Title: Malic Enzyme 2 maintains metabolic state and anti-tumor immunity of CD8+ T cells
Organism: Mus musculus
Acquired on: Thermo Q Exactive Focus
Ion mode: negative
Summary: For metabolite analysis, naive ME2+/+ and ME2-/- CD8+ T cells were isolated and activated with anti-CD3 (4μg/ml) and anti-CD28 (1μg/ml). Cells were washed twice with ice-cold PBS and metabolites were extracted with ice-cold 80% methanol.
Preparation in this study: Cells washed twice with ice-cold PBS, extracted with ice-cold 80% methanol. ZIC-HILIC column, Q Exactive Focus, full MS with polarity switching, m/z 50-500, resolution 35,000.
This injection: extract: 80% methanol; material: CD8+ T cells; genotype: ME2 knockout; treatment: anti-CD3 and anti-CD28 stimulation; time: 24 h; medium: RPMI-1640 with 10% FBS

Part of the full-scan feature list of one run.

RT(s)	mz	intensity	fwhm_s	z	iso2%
924	354.962	3.1e5	5	-	-
924	164.957	2.1e5	20	-	-
924	115.077	1.8e5	21	-	-
925	146.966	1.4e6	31	-	-
925	352.946	1.2e6	7	-	-
925	201.021	9.6e5	34	-	-
925	503.960	4.6e5	12	-	-
925	262.956	3.9e5	12	-	-
925	258.987	3.7e5	14	-	-
925	142.996	3.6e5	8	-	-
925	280.969	3.0e5	6	-	-
925	474.942	3.0e5	4	-	-
925	358.945	2.3e5	9	-	-
925	251.470	2.2e5	14	-	-
925	540.914	2.1e5	7	-	-
925	404.971	2.0e5	12	-	-
925	342.896	2.0e5	8	-	-
925	272.959	1.6e5	9	-	-
925	216.977	1.5e5	16	-	-
925	177.984	1.4e5	21	-	-
926	392.939	4.8e5	7	-	-
926	242.080	4.6e5	29	-	-
926	198.966	3.1e5	25	-	-
926	322.968	2.9e5	94	-	-
926	263.476	1.7e5	18	-	-
926	338.931	1.4e5	8	-	-
928	270.943	9.1e5	20	-	-
928	481.978	5.9e5	21	-	-
928	482.962	5.8e5	20	-	-
928	310.936	5.7e5	23	-	-
928	256.996	5.4e5	136	-	-
928	144.976	4.3e5	16	-	-
928	402.996	2.6e5	19	-	-
928	251.962	2.2e5	12	-	-
928	347.887	1.9e5	10	-	-
928	238.911	1.5e5	11	-	-
928	367.883	1.5e5	16	-	-
929	162.960	6.2e5	52	-	-
929	505.990	5.7e5	43	-	-
929	156.991	5.4e5	30	-	-
929	155.002	5.2e5	15	-	-
929	134.973	4.3e5	55	-	-
929	278.933	2.1e5	23	-	-
929	416.900	1.6e5	16	-	-
929	376.866	1.5e5	12	-	-
931	100.986	3.0e5	26	-	-
931	543.967	2.2e5	18	-	-
932	76.970	1.3e6	14	-	-
932	83.025	8.8e5	29	-	-
932	168.043	5.0e5	38	-	-
932	376.908	2.9e5	19	-	-
932	214.940	1.4e5	32	-	-
933	521.985	5.1e5	21	1	-
934	400.869	4.9e5	27	1	-
934	442.018	4.2e5	21	1	-
935	133.014	1.5e6	45	-	-
935	106.041	1.1e6	5	-	-
935	271.473	3.2e5	18	-	-
935	264.909	2.4e5	38	-	-
935	306.077	1.9e5	56	-	-
935	440.862	1.8e5	23	-	-
935	145.971	1.7e5	38	-	-
935	436.846	1.5e5	27	-	-
936	334.897	4.6e5	39	-	-
936	294.904	3.0e5	36	-	-
937	114.936	8.2e5	82	-	-
937	196.929	1.7e5	60	-	-
937	312.915	1.5e5	33	-	-
938	268.925	3.5e5	44	-	-
939	199.171	1.1e6	578	-	-
939	279.234	1.8e5	75	-	-
939	350.871	1.4e5	42	-	-
940	141.021	2.8e5	19	-	-
940	304.901	1.8e5	38	-	-
941	310.878	1.5e5	51	-	-
941	118.952	1.4e5	39	-	-
942	228.932	7.8e5	61	-	-
942	112.986	5.2e5	199	-	-
942	116.935	4.0e5	75	-	-
942	159.010	2.2e5	67	-	-
942	156.913	1.7e5	83	-	-
943	172.958	9.7e5	21	-	-
943	106.041	5.5e5	5	-	-
943	174.947	4.5e5	109	-	-
943	224.916	2.6e5	77	-	-
944	370.874	1.7e5	37	-	-
945	279.923	1.8e5	11	-	-
946	99.007	1.7e6	5	-	-
946	202.027	2.6e5	38	-	-
946	102.056	1.8e5	39	-	-
949	76.970	1.3e6	17	-	-
949	172.958	9.9e5	7	-	-
950	99.007	1.5e6	3	-	-
951	260.893	2.3e5	74	-	-
951	238.892	1.5e5	24	-	-
953	99.007	1.5e6	18	-	-
953	134.047	5.2e5	23	-	-
953	296.083	2.0e5	14	-	-
954	356.104	1.4e5	17	-	-
955	204.914	1.4e5	64	-	-
956	73.030	6.3e5	13	-	-
956	106.041	3.4e5	6	-	-
959	146.966	8.1e5	6	-	-
960	142.021	9.6e5	20	-	-
960	244.906	1.6e5	49	-	-
962	146.966	8.2e5	7	-	-
962	202.027	3.5e5	18	-	-
963	132.982	6.8e5	44	-	-
964	566.626	2.4e5	6	-	-
965	172.958	1.1e6	27	-	-
967	106.041	1.5e6	4	-	-
967	83.025	8.8e5	39	-	-
967	196.995	6.6e5	59	-	-
967	109.041	2.9e5	9	-	-
967	91.030	2.1e5	4	-	-
967	107.037	1.8e5	7	-	-
970	146.966	7.1e5	5	-	-
970	216.929	2.1e5	84	-	-
971	99.007	9.9e5	5	-	-
971	328.880	1.8e5	61	-	-
971	216.997	1.7e5	29	-	-
974	146.966	7.4e5	48	-	-
975	194.938	1.8e5	59	-	-
976	280.874	1.4e5	64	-	-
977	178.973	9.2e5	41	-	-
977	121.030	9.1e5	16	-	-
977	279.922	2.2e5	57	-	-
977	160.977	1.4e5	50	-	-
978	264.947	2.3e5	296	-	-
980	172.958	9.5e5	9	-	-
981	106.041	1.6e6	6	-	-
981	109.041	2.0e5	6	-	-
981	175.996	2.0e5	121	-	-
983	73.030	6.3e5	15	-	-
983	202.027	3.3e5	12	-	-
983	216.997	1.5e5	31	-	-
985	280.957	2.2e5	110	-	-
985	304.919	1.7e5	73	-	-
986	625.188	7.1e5	6	1	-
987	254.959	2.4e5	66	-	-
989	121.030	9.6e5	5	-	-
989	106.041	7.0e5	4	-	-
989	276.941	3.7e5	111	-	-
989	109.041	1.5e5	6	-	-
990	115.040	6.5e5	9	-	-
990	222.915	1.8e5	106	-	-
992	202.027	4.2e5	14	-	-
993	219.008	2.6e5	278	-	-
993	346.929	1.7e5	90	-	-
993	216.997	1.7e5	31	-	-
994	73.030	5.7e5	6	-	-
995	220.996	4.6e5	339	-	-
996	236.949	2.2e5	109	-	-
997	132.982	7.3e5	14	-	-
998	202.988	1.2e6	129	-	-
998	172.958	1.0e6	16	-	-
998	90.971	2.5e5	58	-	-
998	262.908	1.8e5	64	-	-
998	218.007	1.3e6	352	-	-
998	160.977	1.6e5	97	-	-
999	143.072	2.0e5	302	-	-
1000	217.010	1.6e5	143	-	-
1001	99.006	8.8e5	5	-	-
1001	141.021	1.4e5	14	-	-
1003	121.030	9.7e5	23	-	-
1003	218.999	1.6e5	174	-	-
1006	240.965	1.7e5	105	-	-
1006	114.056	1.3e5	84	-	-
1007	101.025	2.5e5	184	-	-
1007	535.648	1.5e5	7	-	-
1008	191.020	1.1e6	71	-	-
1008	73.030	6.5e5	58	-	-
1008	202.027	4.6e5	19	-	-
1008	115.004	2.5e5	100	-	-
1009	176.984	7.2e5	35	-	-
1009	132.982	7.0e5	16	-	-
1009	374.993	1.8e5	71	-	-
1010	141.015	3.8e5	5	-	-
1011	106.041	5.0e5	10	-	-
1012	217.009	1.5e5	46	-	-
1013	172.958	1.2e6	11	-	-
1014	76.970	1.3e6	8	-	-
1014	111.009	2.2e5	66	-	-
1015	171.103	6.2e5	106	-	-
1015	179.038	2.8e5	23	-	-
1017	141.015	3.7e5	5	-	-
1018	115.040	6.9e5	27	-	-
1018	155.002	5.7e5	101	-	-
1018	198.918	1.9e5	52	-	-
1018	289.072	1.5e5	14	-	-
1019	106.041	7.7e5	5	-	-
1019	83.025	7.2e5	53	-	-
1019	213.086	5.6e5	14	1	-
1019	171.075	1.6e5	13	-	-
1019	109.041	1.5e5	21	-	-
1019	251.042	1.4e5	13	-	-
1021	172.958	1.4e6	12	-	-
1021	176.936	1.1e6	17	-	-
1021	285.155	1.5e5	10	-	-
1022	216.061	1.6e5	17	-	-
